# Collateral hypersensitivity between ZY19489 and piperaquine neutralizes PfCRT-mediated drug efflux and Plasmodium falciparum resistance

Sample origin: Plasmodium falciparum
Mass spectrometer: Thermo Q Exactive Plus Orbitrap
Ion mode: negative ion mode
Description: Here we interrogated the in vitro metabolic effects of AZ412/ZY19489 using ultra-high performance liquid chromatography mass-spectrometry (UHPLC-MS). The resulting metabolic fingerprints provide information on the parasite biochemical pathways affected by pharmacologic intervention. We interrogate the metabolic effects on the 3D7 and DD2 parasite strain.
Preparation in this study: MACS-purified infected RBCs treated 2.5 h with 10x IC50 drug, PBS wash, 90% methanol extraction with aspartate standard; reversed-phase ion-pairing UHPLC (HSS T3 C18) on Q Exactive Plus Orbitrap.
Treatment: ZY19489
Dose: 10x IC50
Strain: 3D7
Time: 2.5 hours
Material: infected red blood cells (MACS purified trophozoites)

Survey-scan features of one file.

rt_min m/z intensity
18.58 296.224 6.6e4
18.58 636.498 6.4e4
18.59 475.281 3.8e5
18.59 332.159 1.4e5
18.59 332.176 1.1e5
18.60 333.155 2.9e5
18.60 454.283 2.2e5
18.60 456.299 1.7e5
18.60 456.318 1.3e5
18.61 335.170 5.3e5
18.61 469.330 3.1e5
18.61 334.174 2.8e5
18.61 470.325 2.1e5
18.61 334.186 2.1e5
18.61 256.193 1.0e5
18.61 524.344 8.3e4
18.61 296.152 7.5e4
18.61 610.410 6.7e4
18.62 334.180 4.0e5
18.62 528.356 3.9e5
18.62 266.141 3.4e5
18.62 491.351 1.8e5
18.62 542.383 1.3e5
18.62 527.372 1.2e5
18.62 595.399 1.2e5
18.62 333.190 1.0e5
18.62 526.341 9.5e4
18.62 439.356 6.5e4
18.62 547.338 6.2e4
18.63 534.309 1.7e5
18.63 361.199 1.6e5
18.63 541.388 8.4e4
18.63 431.224 7.1e4
18.64 403.232 4.7e5
18.64 270.208 2.8e5
18.64 326.216 2.6e5
18.64 606.367 1.4e5
18.64 349.197 1.4e5
18.64 368.318 1.3e5
18.64 406.244 1.3e5
18.64 343.133 1.2e5
18.64 298.213 1.0e5
18.64 432.221 8.9e4
18.64 430.155 7.4e4
18.64 567.404 6.7e4
18.64 325.219 6.1e4
18.64 402.236 5.8e4
18.65 374.218 1.8e5
18.65 369.226 1.1e5
18.65 405.247 6.4e4
18.67 428.315 3.2e5
18.67 425.340 2.6e5
18.67 335.212 1.4e5
18.67 294.245 8.7e4
18.67 373.221 7.6e4
18.68 367.298 5.6e5
18.68 250.182 1.5e5
18.68 352.214 1.4e5
18.68 299.279 6.8e4
18.69 457.403 1.0e5
18.69 354.194 8.3e4
18.69 331.225 7.7e4
18.69 374.182 5.9e4
18.69 495.310 5.5e4
18.70 415.356 9.5e4
18.70 364.197 6.3e4
18.71 342.194 2.0e5
18.72 469.366 1.8e5
18.72 285.183 1.2e5
18.72 313.251 7.8e4
18.72 332.166 7.8e4
18.72 409.345 7.7e4
18.73 337.288 2.0e5
18.73 362.182 6.1e4
18.74 256.156 5.6e5
18.74 509.361 2.7e5
18.74 396.219 1.1e5
18.74 510.393 7.8e4
18.75 395.223 8.8e4
18.75 319.217 7.5e4
18.76 328.178 1.2e5
18.76 267.181 8.6e4
18.76 479.351 6.3e4
18.77 252.198 2.8e5
18.77 348.202 2.3e5
18.77 362.199 1.2e5
18.77 347.206 1.1e5
18.78 267.209 1.4e5
18.78 333.202 7.6e4
18.78 369.314 6.5e4
18.78 347.212 5.8e4
18.80 284.152 3.0e5
18.80 294.209 2.0e5
18.80 299.199 1.7e5
18.80 330.194 1.1e5
18.80 355.298 7.2e4
18.81 269.141 6.7e4
18.81 305.188 6.2e4
18.81 428.351 5.5e4
18.82 401.340 4.8e5
18.82 429.335 5.5e4
18.83 264.162 1.5e5
18.83 522.357 1.1e5
18.84 291.173 1.8e5
18.84 411.241 1.8e5
18.84 353.050 1.3e5
18.84 327.267 8.5e4
18.84 354.303 8.3e4
18.84 331.180 8.0e4
18.84 389.289 6.3e4
18.85 336.183 7.1e4
18.85 448.328 7.0e4
18.85 378.192 6.1e4
18.86 473.325 3.3e5
18.86 282.149 2.1e5
18.86 358.206 1.1e5
18.86 284.146 6.6e4
18.87 292.178 4.8e5
18.87 360.183 1.3e5
18.88 252.161 3.1e5
18.88 536.372 1.5e5
18.88 359.187 8.1e4
18.88 373.142 7.5e4
18.88 937.245 7.3e4
18.88 470.325 7.1e4
18.88 329.283 5.6e4
18.89 539.372 1.4e5
18.89 329.171 7.7e4
18.89 373.182 6.6e4
18.89 489.297 5.5e4
18.90 467.315 3.8e5
18.90 322.165 3.3e5
18.90 537.357 3.0e5
18.90 329.192 1.5e5
18.90 357.277 1.5e5
18.90 523.377 1.5e5
18.90 484.341 1.4e5
18.90 344.194 1.3e5
18.90 543.367 1.3e5
18.90 553.388 1.2e5
18.90 503.312 1.1e5
18.90 438.108 1.1e5
18.90 277.193 1.0e5
18.90 374.179 9.7e4
18.90 336.150 9.5e4
18.90 550.388 6.6e4
18.90 464.315 6.1e4
18.90 493.367 6.1e4
18.90 300.183 4.3e5
18.90 469.330 1.6e5
18.90 521.362 1.6e5
18.90 310.168 1.1e5
18.90 280.157 1.0e5
18.90 494.314 7.7e4
18.90 341.987 7.2e4
18.90 538.388 6.8e4
18.90 453.335 5.5e4
18.91 266.213 3.8e5
18.91 341.210 2.8e5
18.91 325.215 2.6e5
18.91 350.235 2.2e5
18.91 519.346 1.5e5
18.91 359.171 1.4e5
18.91 360.202 8.0e4
18.91 593.383 7.8e4
18.91 386.219 7.2e4
18.91 358.174 6.2e4
18.91 557.383 5.8e4
18.91 404.301 5.8e4
18.91 366.194 5.6e4
18.91 505.330 5.5e4
18.92 401.216 4.2e5
18.92 580.472 3.4e5
18.92 388.272 2.2e5
18.92 430.205 1.1e5
18.92 498.357 9.2e4
18.92 429.209 8.6e4
18.92 551.372 8.0e4
18.92 451.320 7.6e4
18.92 400.220 5.6e4
18.93 257.188 3.5e5
18.93 344.209 1.0e5
18.93 540.404 8.6e4
18.93 422.293 7.0e4
18.93 271.156 6.5e4
18.93 612.244 6.2e4
18.93 482.362 5.7e4
18.94 420.277 1.6e5
18.94 566.456 1.5e5
18.94 354.266 8.5e4
18.94 427.356 8.0e4
18.94 426.324 7.0e4
18.94 636.498 6.5e4
18.94 346.242 5.9e4
18.95 385.309 3.8e5
18.95 370.261 3.1e5
18.95 383.293 1.4e5
18.95 441.335 1.1e5
18.95 293.165 1.0e5
18.95 318.230 9.1e4
18.95 305.174 6.8e4
18.95 411.324 6.7e4
18.96 301.214 4.7e5
18.96 370.225 4.4e5
18.96 375.280 3.3e5
18.96 318.906 3.0e5
18.96 316.909 2.2e5
18.96 320.903 1.6e5
18.96 477.178 1.5e5
18.96 390.249 1.1e5
18.96 935.229 9.1e4
18.96 372.277 8.6e4
18.96 452.304 8.2e4
18.96 434.312 6.9e4
18.96 352.251 6.9e4
18.97 289.167 1.5e5
18.97 533.434 6.3e4
18.97 387.251 6.2e4
18.98 429.299 1.9e5
18.98 424.309 1.4e5
18.98 382.309 6.8e4
18.99 303.194 1.4e5
18.99 396.296 5.9e4
18.99 292.204 5.8e4
19.00 255.172 1.4e5
19.00 309.172 7.4e4
19.00 437.340 6.4e4
19.01 453.372 4.4e5
19.01 425.340 2.3e5
19.01 307.043 6.5e4
19.01 299.151 6.4e4
19.02 393.350 2.0e5
19.02 360.294 1.6e5
19.02 305.050 9.2e4
19.02 510.365 6.3e4
19.02 470.398 6.2e4
19.02 393.241 5.5e4
19.03 293.188 2.3e5
19.03 318.185 2.2e5
19.03 484.377 1.4e5
19.03 387.324 9.0e4
19.03 565.424 8.9e4
19.03 269.140 7.9e4
19.03 388.247 7.0e4
19.03 315.183 6.8e4
19.03 310.276 6.6e4
19.04 387.237 2.2e5
19.05 357.241 5.1e5
19.05 388.234 4.3e5
19.05 281.188 1.5e5
19.05 340.287 9.3e4
19.05 254.213 6.8e4
19.06 262.146 9.8e4
19.06 335.171 7.8e4
19.06 283.156 6.6e4
19.06 497.398 5.9e4
19.06 329.177 5.6e4
19.07 327.230 3.5e5
19.07 298.167 1.7e5
19.07 376.235 1.4e5
19.07 353.319 1.3e5
19.07 413.340 1.1e5
19.07 304.214 1.1e5
19.07 386.329 1.1e5
19.07 309.183 8.5e4
19.07 388.197 7.0e4
19.07 409.345 6.5e4
19.07 414.299 5.8e4
19.07 482.362 5.6e4
19.08 251.214 2.9e5
19.08 291.186 1.3e5
19.09 366.303 3.7e5
19.09 267.209 7.7e4
19.09 297.148 6.0e4
19.10 255.209 2.5e5
19.10 525.393 1.3e5
19.10 461.184 1.0e5
19.10 304.170 9.0e4
19.10 495.382 6.0e4
19.10 419.205 5.7e4
19.10 376.194 5.6e4
19.11 347.206 5.3e5
19.11 335.212 4.2e5
19.11 338.271 4.1e5
19.11 469.330 3.1e5
19.11 324.181 2.4e5
19.11 308.261 1.9e5
19.11 308.188 1.8e5
19.11 338.166 1.6e5
19.11 511.377 1.5e5
19.11 278.154 1.1e5
19.11 487.257 8.7e4
19.11 362.231 6.8e4
19.11 346.209 6.3e4
19.11 440.124 5.7e4
19.12 542.419 1.2e5
19.12 267.172 1.1e5
19.12 541.388 7.4e4
19.12 498.393 7.4e4
19.12 490.265 7.1e4
19.12 524.408 6.8e4
19.12 444.296 5.9e4
19.13 250.218 1.5e5
19.13 345.277 7.4e4
19.14 334.251 5.3e5
19.14 553.388 4.4e5
19.14 471.262 1.1e5
19.14 539.372 8.5e4
19.14 369.248 6.8e4
19.14 467.162 5.6e4
19.15 368.318 5.2e5
19.15 372.221 5.1e5
19.15 415.232 3.2e5
19.15 392.207 1.6e5
19.15 621.414 1.6e5
19.15 537.356 1.2e5
19.15 346.180 1.2e5
19.15 271.204 1.1e5
19.15 371.225 9.7e4
19.15 566.419 7.3e4
19.15 592.435 5.5e4
19.16 406.192 1.5e5
19.16 935.228 1.0e5
19.16 317.201 7.4e4
19.16 420.223 6.7e4
19.16 610.446 6.3e4
19.16 335.199 5.7e4
19.17 329.246 5.7e5
19.17 397.308 2.7e5
19.17 415.356 1.6e5
19.17 367.225 7.0e4
19.18 294.172 5.0e5
19.18 434.312 1.5e5
19.18 433.315 7.4e4
19.18 318.193 5.9e4
19.18 305.202 5.6e4
19.19 319.217 2.9e5
19.19 313.167 1.0e5
19.19 362.256 1.0e5
19.19 389.246 9.4e4
19.19 479.387 7.7e4
19.19 327.266 5.8e4
19.20 346.261 2.7e5
19.20 411.240 1.9e5
19.20 357.314 7.2e4
19.21 365.246 2.8e5
19.21 373.313 2.5e5
19.21 408.280 1.5e5
19.21 394.295 1.2e5
19.21 356.282 9.0e4
19.21 417.320 8.9e4
19.21 611.236 6.1e4
19.22 395.329 2.1e5
19.22 418.317 1.8e5
19.23 332.245 2.9e5
19.23 281.177 2.2e5
19.23 309.256 1.9e5
19.23 380.209 1.5e5
19.24 341.198 1.3e5
19.24 526.460 1.1e5
19.24 541.460 9.7e4
19.24 359.206 9.4e4
19.24 295.156 7.5e4
19.24 353.210 5.9e4
19.25 264.138 1.5e5
19.25 579.513 1.3e5
19.25 483.346 8.1e4
19.25 391.275 7.1e4
19.26 302.190 3.1e5
19.26 493.366 2.4e5
19.26 360.202 2.2e5
19.26 521.398 1.5e5
19.26 455.314 1.4e5
19.26 303.194 1.2e5
19.26 385.236 1.1e5
19.26 283.204 9.5e4
19.26 304.187 9.3e4
19.26 332.183 6.5e4
19.26 416.323 6.1e4
19.26 284.151 5.9e4
19.26 323.199 5.7e4
19.26 578.419 5.5e4
19.27 339.230 5.4e5
19.27 353.282 4.2e5
19.27 399.252 3.3e5
19.27 262.182 1.9e5
19.27 275.187 1.3e5
19.27 330.185 1.2e5
19.27 798.726 1.2e5
19.27 384.313 1.0e5
19.27 359.212 9.6e4
19.27 471.345 9.3e4
19.27 406.244 9.3e4
19.27 408.313 8.7e4
19.27 521.361 8.2e4
19.27 375.207 7.9e4
19.27 522.356 7.6e4
19.27 791.718 7.4e4
19.27 269.140 7.1e4
19.27 426.324 6.9e4
